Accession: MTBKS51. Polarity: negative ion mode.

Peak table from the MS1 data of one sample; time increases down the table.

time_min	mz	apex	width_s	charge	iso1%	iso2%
11.61	405.268	1.9e1	5	-	-	-
11.61	183.014	1.1e1	4	-	-	-
11.61	155.870	8.1e0	5	-	-	-
11.61	700.305	6.1e0	2	-	-	-
11.62	168.839	1.5e1	4	-	-	-
11.63	143.992	4.7e0	3	-	-	-
11.64	159.866	1.0e1	5	-	-	-
11.64	101.936	9.2e0	6	-	-	-
11.64	186.891	3.0e0	5	-	-	-
11.65	206.981	1.0e1	4	-	-	-
11.66	134.893	2.3e1	4	-	-	-
11.66	125.931	1.8e1	16	-	-	-
11.67	174.863	1.0e1	5	-	-	-
11.69	160.843	2.4e1	11	-	-	-
11.69	172.845	2.3e1	5	-	-	-
11.69	146.935	9.9e0	9	-	-	-
11.70	162.841	2.2e1	7	-	-	-
11.71	195.814	3.1e1	7	-	-	-
11.71	127.873	1.8e1	5	-	-	-
11.71	174.868	1.3e1	4	-	-	-
11.72	117.929	2.7e1	12	-	-	-
11.72	126.931	8.1e0	7	-	-	-
11.72	172.876	8.1e0	4	-	-	-
11.72	177.860	4.1e0	2	-	-	-
11.73	100.935	2.6e1	6	-	-	-
11.73	127.942	6.1e0	5	-	-	-
11.74	297.153	2.7e1	5	-	-	-
11.74	199.859	1.7e1	4	-	-	-
11.75	405.274	1.8e1	4	-	-	-
11.76	157.867	5.7e0	7	-	-	-
11.77	136.894	1.7e1	7	-	-	-
11.77	103.918	8.1e0	5	-	-	-
11.79	102.951	2.3e1	5	-	-	-
11.79	118.899	8.1e0	3	-	-	-
11.80	125.873	2.7e1	7	-	-	-
11.80	184.866	6.1e0	5	-	-	-
11.81	199.854	1.7e1	9	-	-	-
11.81	405.267	1.4e1	6	-	-	-
11.81	200.848	7.8e0	5	-	-	-
11.81	153.877	7.7e0	5	-	-	-
